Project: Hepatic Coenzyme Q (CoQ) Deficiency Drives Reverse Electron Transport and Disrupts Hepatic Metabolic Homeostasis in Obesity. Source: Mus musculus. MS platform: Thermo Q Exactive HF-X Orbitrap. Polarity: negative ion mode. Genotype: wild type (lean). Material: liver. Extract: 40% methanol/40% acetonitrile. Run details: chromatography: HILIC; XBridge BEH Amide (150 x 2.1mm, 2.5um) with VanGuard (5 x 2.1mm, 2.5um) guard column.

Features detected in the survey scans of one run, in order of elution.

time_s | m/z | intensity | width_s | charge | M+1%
163 | 89.970 | 1.8e4 | 5 | - | -
163 | 222.081 | 1.7e4 | 18 | - | -
163 | 432.640 | 1.7e4 | 7 | - | -
163 | 154.934 | 1.5e4 | 15 | - | -
164 | 170.911 | 1.7e5 | 15 | - | -
164 | 152.884 | 1.7e5 | 11 | - | -
164 | 164.838 | 1.7e5 | 11 | - | -
164 | 206.823 | 1.6e5 | 7 | - | -
164 | 210.932 | 9.9e4 | 7 | - | -
164 | 160.842 | 9.8e4 | 12 | - | -
164 | 322.740 | 7.8e4 | 9 | - | -
164 | 256.767 | 6.5e4 | 7 | - | -
164 | 140.976 | 6.2e4 | 7 | - | -
164 | 70.946 | 6.0e4 | 7 | - | -
164 | 314.726 | 5.9e4 | 7 | - | -
164 | 258.764 | 5.5e4 | 7 | - | -
164 | 150.861 | 5.0e4 | 7 | - | -
164 | 316.723 | 4.6e4 | 8 | - | -
164 | 254.770 | 4.5e4 | 7 | - | -
164 | 330.919 | 4.0e4 | 7 | - | -
164 | 286.912 | 4.0e4 | 8 | - | -
164 | 161.842 | 3.8e4 | 8 | - | -
164 | 72.943 | 3.8e4 | 7 | - | -
164 | 241.012 | 3.7e4 | 12 | - | -
164 | 150.860 | 3.5e4 | 5 | - | -
164 | 195.976 | 3.5e4 | 5 | - | -
164 | 208.820 | 3.3e4 | 7 | - | -
164 | 200.932 | 3.3e4 | 7 | - | -
164 | 198.935 | 3.2e4 | 7 | - | -
164 | 87.973 | 3.2e4 | 5 | - | -
164 | 312.729 | 2.9e4 | 7 | - | -
164 | 209.934 | 2.9e4 | 7 | - | -
164 | 193.979 | 2.4e4 | 5 | - | -
164 | 284.775 | 2.3e4 | 11 | - | -
164 | 278.758 | 2.3e4 | 8 | - | -
164 | 170.830 | 2.3e4 | 8 | - | -
164 | 332.916 | 2.2e4 | 5 | - | -
164 | 152.937 | 2.1e4 | 14 | - | -
164 | 110.899 | 2.0e4 | 8 | - | -
164 | 180.860 | 1.9e4 | 7 | - | -
164 | 203.890 | 1.8e4 | 5 | - | -
164 | 197.973 | 1.8e4 | 5 | - | -
164 | 376.704 | 1.7e4 | 8 | - | -
164 | 305.055 | 1.7e4 | 5 | - | -
164 | 177.860 | 1.5e4 | 5 | - | -
166 | 150.887 | 1.7e5 | 11 | - | -
166 | 266.804 | 1.4e5 | 11 | - | -
166 | 270.798 | 1.4e5 | 11 | - | -
166 | 168.832 | 1.4e5 | 9 | - | -
166 | 266.778 | 1.1e5 | 8 | - | -
166 | 259.023 | 1.1e5 | 9 | - | -
166 | 320.743 | 1.0e5 | 8 | - | -
166 | 210.843 | 1.0e5 | 12 | - | -
166 | 215.014 | 1.0e5 | 5 | - | -
166 | 208.845 | 7.8e4 | 11 | - | -
166 | 154.881 | 6.8e4 | 9 | - | -
166 | 272.795 | 5.1e4 | 11 | - | -
166 | 324.737 | 4.9e4 | 8 | - | -
166 | 326.760 | 4.8e4 | 12 | - | -
166 | 212.840 | 4.3e4 | 11 | - | -
166 | 378.701 | 4.0e4 | 9 | - | -
166 | 380.698 | 3.4e4 | 10 | - | -
166 | 261.020 | 3.1e4 | 9 | - | -
166 | 440.654 | 3.0e4 | 8 | - | -
166 | 328.757 | 3.0e4 | 14 | - | -
166 | 220.971 | 2.9e4 | 7 | - | -
166 | 324.763 | 2.7e4 | 11 | - | -
166 | 227.060 | 2.4e4 | 19 | - | -
166 | 205.887 | 2.3e4 | 7 | - | -
166 | 492.596 | 1.8e4 | 7 | - | -
166 | 276.761 | 1.6e4 | 7 | - | -
166 | 498.613 | 1.6e4 | 8 | - | -
167 | 135.895 | 1.8e5 | 16 | - | -
167 | 127.897 | 1.8e5 | 32 | - | -
167 | 195.811 | 1.7e5 | 7 | - | -
167 | 144.067 | 9.3e4 | 8 | - | -
167 | 128.901 | 9.1e4 | 16 | - | -
167 | 153.869 | 6.1e4 | 5 | - | -
167 | 134.779 | 4.4e4 | 19 | - | -
167 | 132.784 | 4.1e4 | 12 | - | -
167 | 155.866 | 3.9e4 | 5 | - | -
167 | 134.951 | 3.7e4 | 9 | - | -
167 | 130.958 | 3.4e4 | 14 | - | -
167 | 132.952 | 3.3e4 | 9 | - | -
167 | 175.826 | 3.1e4 | 7 | - | -
167 | 134.922 | 3.0e4 | 18 | - | -
167 | 132.923 | 2.6e4 | 12 | - | -
167 | 186.859 | 2.5e4 | 5 | - | -
167 | 386.715 | 2.0e4 | 12 | - | -
167 | 330.754 | 1.7e4 | 11 | - | -
167 | 226.808 | 1.5e4 | 8 | - | -
168 | 132.924 | 2.7e4 | 26 | - | -
170 | 150.948 | 6.6e4 | 11 | - | -
170 | 134.837 | 6.1e4 | 27 | - | -
170 | 132.840 | 5.5e4 | 17 | - | -
170 | 274.962 | 4.4e4 | 9 | - | -
170 | 119.947 | 3.0e4 | 8 | - | -
170 | 232.951 | 2.5e4 | 5 | - | -
170 | 136.834 | 2.4e4 | 26 | - | -
170 | 74.962 | 2.3e4 | 7 | - | -
170 | 314.954 | 2.2e4 | 5 | - | -
170 | 198.892 | 2.1e4 | 7 | - | -
170 | 356.965 | 1.7e4 | 7 | - | -
171 | 118.970 | 8.9e4 | 29 | - | -
171 | 227.794 | 8.6e4 | 39 | - | -
171 | 136.893 | 7.9e4 | 23 | - | -
171 | 159.870 | 4.2e4 | 15 | - | -
171 | 157.871 | 3.5e4 | 19 | - | -
171 | 152.002 | 3.0e4 | 8 | - | -
171 | 222.937 | 2.7e4 | 10 | - | -
171 | 134.809 | 2.2e4 | 45 | - | -
171 | 226.802 | 2.1e4 | 40 | - | -
171 | 132.813 | 2.0e4 | 25 | - | -
171 | 262.929 | 1.6e4 | 8 | - | -
173 | 290.945 | 5.3e4 | 27 | - | -
173 | 204.971 | 4.4e4 | 5 | - | -
173 | 214.013 | 1.7e4 | 22 | - | -
174 | 157.872 | 8.8e4 | 22 | - | -
174 | 480.104 | 7.4e4 | 7 | - | -
174 | 132.840 | 6.0e4 | 5 | - | -
174 | 176.984 | 5.2e4 | 8 | - | -
174 | 482.101 | 2.6e4 | 5 | - | -
174 | 163.908 | 2.5e4 | 45 | - | -
174 | 175.996 | 2.3e4 | 38 | - | -
174 | 214.833 | 1.9e4 | 34 | - | -
174 | 556.091 | 1.6e4 | 5 | - | -
175 | 239.040 | 1.8e5 | 7 | - | -
175 | 300.040 | 1.5e5 | 8 | 1 | 8
175 | 315.026 | 6.1e4 | 7 | - | -
175 | 214.996 | 5.8e4 | 22 | - | -
175 | 321.043 | 4.9e4 | 7 | - | -
175 | 194.046 | 3.0e4 | 7 | - | -
175 | 221.030 | 2.9e4 | 8 | - | -
175 | 161.009 | 2.2e4 | 38 | - | -
175 | 284.983 | 1.9e4 | 7 | - | -
175 | 351.218 | 1.7e4 | 11 | - | -
175 | 343.025 | 1.5e4 | 5 | - | -
176 | 397.029 | 3.8e4 | 7 | - | -
176 | 158.034 | 3.5e4 | 5 | - | -
176 | 261.022 | 3.4e4 | 7 | - | -
176 | 254.935 | 2.6e4 | 7 | - | -
176 | 345.866 | 2.4e4 | 5 | - | -
176 | 419.011 | 1.9e4 | 5 | - | -
176 | 179.019 | 1.6e4 | 5 | - | -
176 | 301.014 | 1.6e4 | 7 | - | -
176 | 403.046 | 1.6e4 | 5 | - | -
176 | 179.008 | 1.5e4 | 5 | - | -
176 | 185.022 | 1.5e4 | 8 | - | -
178 | 158.909 | 6.5e4 | 14 | - | -
178 | 236.005 | 4.1e4 | 29 | - | -
178 | 164.929 | 1.9e4 | 37 | - | -
178 | 181.917 | 1.8e4 | 10 | - | -
179 | 258.026 | 2.0e4 | 30 | - | -
179 | 216.944 | 1.9e4 | 38 | - | -
179 | 202.029 | 1.6e4 | 45 | - | -
181 | 252.970 | 2.6e4 | 36 | - | -
182 | 76.970 | 9.2e4 | 12 | - | -
182 | 141.048 | 4.0e4 | 7 | - | -
182 | 264.926 | 1.6e4 | 24 | - | -
183 | 254.015 | 9.5e4 | 34 | - | -
183 | 196.994 | 4.2e4 | 11 | - | -
183 | 444.963 | 2.3e4 | 26 | - | -
185 | 233.030 | 5.5e4 | 30 | - | -
185 | 180.943 | 4.8e4 | 37 | - | -
185 | 140.986 | 4.6e4 | 35 | - | -
185 | 280.957 | 3.8e4 | 30 | - | -
185 | 162.960 | 2.6e4 | 30 | - | -
185 | 140.925 | 2.3e4 | 8 | - | -
185 | 144.976 | 2.1e4 | 26 | - | -
185 | 248.847 | 1.5e4 | 30 | - | -
186 | 246.981 | 1.2e5 | 34 | - | -
186 | 103.957 | 1.1e5 | 17 | - | -
186 | 238.757 | 6.6e4 | 30 | - | -
186 | 251.839 | 3.3e4 | 34 | - | -
186 | 141.109 | 2.8e4 | 7 | - | -
186 | 346.929 | 2.7e4 | 35 | - | -
186 | 228.932 | 2.5e4 | 30 | - | -
186 | 486.974 | 2.4e4 | 31 | - | -
186 | 246.848 | 1.9e4 | 34 | - | -
186 | 178.843 | 1.7e4 | 19 | - | -
186 | 176.844 | 1.6e4 | 14 | - | -
186 | 236.992 | 1.5e4 | 34 | - | -
189 | 204.971 | 9.0e4 | 31 | - | -
189 | 270.943 | 4.2e4 | 31 | - | -
189 | 276.036 | 2.1e4 | 36 | - | -
189 | 182.013 | 1.6e4 | 18 | - | -
190 | 249.841 | 1.7e5 | 34 | - | -
190 | 256.996 | 1.1e5 | 36 | - | -
190 | 176.984 | 8.7e4 | 30 | - | -
190 | 160.908 | 8.3e4 | 35 | - | -
190 | 286.974 | 4.8e4 | 28 | - | -
190 | 240.964 | 4.6e4 | 36 | - | -
190 | 263.013 | 4.4e4 | 35 | - | -
190 | 116.918 | 4.3e4 | 36 | - | -
190 | 182.922 | 4.0e4 | 24 | - | -
190 | 349.202 | 3.6e4 | 9 | 1 | 33
190 | 463.012 | 3.2e4 | 38 | - | -
190 | 188.940 | 3.2e4 | 31 | - | -
190 | 254.961 | 3.1e4 | 30 | - | -
190 | 352.946 | 2.8e4 | 28 | - | -
190 | 100.986 | 2.3e4 | 31 | - | -
190 | 184.919 | 2.1e4 | 32 | - | -
190 | 182.940 | 2.1e4 | 28 | - | -
190 | 330.663 | 1.9e4 | 27 | - | -
190 | 258.987 | 1.6e4 | 32 | - | -
192 | 114.921 | 1.6e5 | 34 | - | -
192 | 178.944 | 1.5e5 | 38 | - | -
192 | 154.948 | 1.4e5 | 33 | - | -
192 | 76.970 | 1.3e5 | 25 | - | -
192 | 114.920 | 9.9e4 | 37 | - | -
192 | 136.967 | 9.1e4 | 53 | - | -
192 | 338.999 | 8.2e4 | 36 | 1 | 8
192 | 374.992 | 6.9e4 | 42 | - | -
192 | 132.982 | 6.6e4 | 36 | - | -
192 | 322.968 | 5.7e4 | 35 | - | -
192 | 141.047 | 4.8e4 | 31 | - | -
192 | 421.002 | 4.4e4 | 34 | - | -
192 | 404.971 | 4.1e4 | 31 | - | -
192 | 319.140 | 3.7e4 | 7 | - | -
192 | 345.016 | 3.5e4 | 34 | - | -
192 | 92.977 | 3.4e4 | 79 | - | -
192 | 362.960 | 3.3e4 | 30 | - | -
192 | 201.855 | 2.7e4 | 32 | - | -
192 | 410.988 | 2.5e4 | 28 | - | -
192 | 203.854 | 2.4e4 | 28 | - | -
192 | 332.660 | 2.3e4 | 22 | - | -
192 | 256.809 | 2.3e4 | 26 | - | -
192 | 143.916 | 2.1e4 | 27 | - | -
192 | 217.061 | 2.1e4 | 34 | - | -
192 | 368.977 | 2.1e4 | 31 | - | -
192 | 456.995 | 2.1e4 | 38 | - | -
192 | 428.932 | 2.0e4 | 28 | - | -
192 | 254.811 | 1.8e4 | 26 | - | -
192 | 304.918 | 1.7e4 | 28 | - | -
192 | 253.773 | 1.6e4 | 30 | - | -
196 | 253.093 | 5.6e4 | 7 | - | -
196 | 162.042 | 3.0e4 | 6 | - | -
196 | 331.192 | 2.1e4 | 9 | - | -
196 | 414.985 | 1.9e4 | 36 | - | -
196 | 140.956 | 1.7e4 | 40 | - | -
198 | 267.074 | 1.7e5 | 7 | - | -
198 | 138.965 | 3.5e4 | 37 | - | -
198 | 193.072 | 2.9e4 | 7 | - | -
200 | 181.917 | 4.7e4 | 29 | - | -
200 | 333.207 | 3.2e4 | 9 | - | -
200 | 416.976 | 1.5e4 | 35 | - | -
201 | 182.955 | 1.2e5 | 86 | - | -
201 | 381.009 | 9.9e4 | 40 | - | -
201 | 216.924 | 2.8e4 | 27 | - | -
201 | 175.025 | 2.5e4 | 7 | - | -
201 | 332.982 | 2.1e4 | 35 | - | -
201 | 224.024 | 1.6e4 | 41 | - | -
201 | 283.029 | 1.5e4 | 38 | - | -
202 | 130.051 | 1.6e4 | 10 | - | -
203 | 188.093 | 3.2e4 | 10 | - | -
203 | 428.112 | 2.9e4 | 8 | - | -
203 | 163.025 | 1.9e4 | 14 | - | -
205 | 140.987 | 3.2e4 | 7 | - | -
205 | 141.048 | 3.2e4 | 12 | - | -
205 | 89.009 | 2.9e4 | 5 | - | -
206 | 88.993 | 2.6e4 | 6 | - | -
208 | 190.918 | 1.6e5 | 10 | - | -
208 | 171.947 | 6.1e4 | 13 | - | -
208 | 268.996 | 3.4e4 | 13 | - | -
208 | 286.819 | 3.1e4 | 11 | - | -
208 | 350.999 | 2.8e4 | 13 | - | -
208 | 284.821 | 2.6e4 | 11 | - | -
208 | 275.013 | 2.5e4 | 13 | - | -
208 | 288.817 | 1.9e4 | 10 | - | -
208 | 281.052 | 1.8e4 | 10 | - | -
209 | 240.978 | 1.2e5 | 7 | - | -
209 | 177.957 | 1.1e5 | 10 | - | -
209 | 87.009 | 8.4e4 | 11 | - | -
209 | 329.017 | 7.8e4 | 10 | 1 | 13
209 | 210.968 | 7.5e4 | 11 | - | -
209 | 145.051 | 7.3e4 | 9 | - | -
209 | 211.020 | 5.9e4 | 13 | - | -
209 | 277.024 | 5.9e4 | 7 | - | -
209 | 329.911 | 5.8e4 | 7 | - | -
209 | 146.983 | 5.2e4 | 13 | - | -
209 | 242.976 | 4.9e4 | 10 | - | -
209 | 331.909 | 4.6e4 | 9 | - | -
209 | 212.966 | 3.6e4 | 10 | - | -
209 | 359.028 | 3.6e4 | 9 | - | -
209 | 411.020 | 3.5e4 | 13 | - | -
209 | 174.002 | 3.5e4 | 10 | - | -
209 | 335.034 | 3.3e4 | 10 | - | -
209 | 193.010 | 2.8e4 | 10 | - | -
209 | 276.992 | 1.9e4 | 13 | - | -
209 | 493.023 | 1.7e4 | 10 | - | -
209 | 365.045 | 1.7e4 | 7 | - | -
209 | 280.068 | 1.6e4 | 9 | - | -
209 | 307.003 | 1.5e4 | 7 | - | -
211 | 275.856 | 1.7e5 | 10 | 1 | 4
211 | 253.031 | 5.8e4 | 10 | - | -
211 | 221.012 | 5.5e4 | 7 | - | -
211 | 301.898 | 5.1e4 | 10 | - | -
211 | 299.900 | 5.1e4 | 11 | - | -
211 | 215.054 | 4.7e4 | 9 | - | -
211 | 209.929 | 4.7e4 | 10 | - | -
211 | 179.956 | 4.5e4 | 10 | - | -
211 | 241.031 | 4.2e4 | 7 | - | -
211 | 243.968 | 3.5e4 | 9 | - | -
211 | 283.041 | 3.3e4 | 7 | - | -
211 | 441.031 | 2.9e4 | 7 | - | -
211 | 205.003 | 2.2e4 | 11 | - | -
211 | 389.038 | 1.9e4 | 6 | - | -
211 | 358.995 | 1.5e4 | 13 | - | -
211 | 179.056 | 1.5e4 | 6 | - | -
211 | 186.046 | 1.5e4 | 7 | - | -
212 | 248.925 | 9.7e4 | 6 | - | -
212 | 250.923 | 5.3e4 | 6 | - | -
212 | 185.043 | 4.7e4 | 10 | - | -
212 | 200.939 | 2.6e4 | 9 | - | -
212 | 89.018 | 2.5e4 | 9 | - | -
212 | 211.928 | 2.4e4 | 9 | - | -
212 | 148.980 | 1.7e4 | 14 | - | -
212 | 308.988 | 1.7e4 | 11 | - | -
215 | 134.837 | 2.4e4 | 19 | - | -
218 | 188.093 | 4.0e4 | 8 | - | -
218 | 98.907 | 3.0e4 | 40 | - | -
218 | 253.093 | 1.6e4 | 7 | - | -
219 | 199.038 | 4.4e4 | 10 | - | -
219 | 132.896 | 2.4e4 | 25 | - | -
221 | 130.051 | 1.1e5 | 8 | - | -
221 | 141.047 | 4.0e4 | 8 | - | -
221 | 88.041 | 2.6e4 | 10 | - | -
221 | 134.894 | 2.6e4 | 25 | - | -
221 | 84.009 | 1.7e4 | 32 | - | -
222 | 242.078 | 5.6e4 | 8 | - | -
222 | 140.986 | 3.9e4 | 23 | - | -
222 | 416.976 | 1.5e4 | 37 | - | -
223 | 137.918 | 4.4e4 | 42 | - | -
223 | 183.016 | 3.5e4 | 7 | - | -
225 | 181.917 | 5.4e4 | 45 | - | -
225 | 127.001 | 4.5e4 | 43 | - | -
225 | 182.922 | 4.1e4 | 15 | - | -
225 | 285.086 | 2.8e4 | 8 | - | -
226 | 302.055 | 6.1e4 | 8 | - | -
226 | 182.922 | 4.6e4 | 44 | - | -
226 | 132.840 | 2.2e4 | 21 | - | -
229 | 103.957 | 1.3e5 | 58 | - | -
232 | 233.078 | 3.9e4 | 10 | - | -
232 | 143.046 | 3.3e4 | 8 | - | -
233 | 246.075 | 1.5e5 | 8 | 1 | 12
233 | 141.048 | 4.0e4 | 17 | - | -
233 | 147.045 | 2.9e4 | 10 | - | -
233 | 134.894 | 2.5e4 | 18 | - | -
233 | 204.064 | 2.3e4 | 10 | - | -
233 | 132.896 | 2.2e4 | 18 | - | -
233 | 155.947 | 1.6e4 | 49 | - | -
233 | 322.061 | 1.6e4 | 8 | - | -
233 | 254.811 | 1.5e4 | 37 | - | -
235 | 158.910 | 1.8e5 | 36 | - | -
235 | 335.135 | 6.1e4 | 7 | 1 | 17
235 | 199.038 | 1.9e4 | 7 | - | -
235 | 334.658 | 1.5e4 | 18 | - | -
236 | 387.026 | 2.7e4 | 83 | - | -
236 | 216.924 | 2.6e4 | 42 | - | -
237 | 155.010 | 2.4e4 | 8 | - | -
237 | 111.020 | 2.4e4 | 10 | - | -
237 | 149.046 | 2.3e4 | 11 | - | -
237 | 134.895 | 2.3e4 | 10 | - | -
237 | 153.031 | 1.7e4 | 8 | - | -
239 | 282.085 | 2.6e4 | 10 | - | -
239 | 195.045 | 2.4e4 | 5 | - | -
241 | 154.948 | 1.4e5 | 25 | - | -
241 | 180.943 | 4.7e4 | 46 | - | -
241 | 134.837 | 2.7e4 | 17 | - | -
241 | 132.840 | 2.6e4 | 22 | - | -
241 | 115.004 | 2.3e4 | 11 | - | -
243 | 152.996 | 9.5e4 | 7 | - | -
243 | 164.058 | 2.1e4 | 10 | - | -
243 | 214.070 | 1.9e4 | 11 | - | -
243 | 94.975 | 1.6e4 | 81 | - | -
244 | 160.062 | 1.6e5 | 8 | 1 | 5
244 | 170.080 | 4.8e4 | 11 | - | -
244 | 288.077 | 3.6e4 | 10 | - | -
244 | 294.094 | 2.6e4 | 11 | - | -
244 | 283.164 | 2.3e4 | 7 | - | -
244 | 188.046 | 2.2e4 | 11 | - | -
244 | 252.083 | 1.9e4 | 10 | - | -
244 | 370.080 | 1.8e4 | 11 | - | -
246 | 159.887 | 3.6e4 | 43 | - | -
246 | 137.036 | 2.2e4 | 8 | - | -
247 | 136.967 | 9.1e4 | 30 | - | -
247 | 74.025 | 7.4e4 | 7 | - | -
247 | 232.979 | 4.1e4 | 49 | - | -
247 | 130.051 | 2.9e4 | 7 | - | -
247 | 132.896 | 2.4e4 | 21 | - | -
248 | 404.193 | 1.7e5 | 7 | 1 | 21
248 | 180.924 | 1.3e5 | 84 | - | -
248 | 179.919 | 1.2e5 | 50 | - | -
248 | 256.996 | 1.1e5 | 45 | - | -
248 | 305.023 | 8.8e4 | 85 | - | -
248 | 338.999 | 8.0e4 | 40 | - | -
248 | 173.958 | 6.6e4 | 49 | - | -
248 | 157.012 | 5.3e4 | 7 | - | -
248 | 273.886 | 5.0e4 | 40 | - | -
248 | 198.039 | 4.6e4 | 5 | - | -
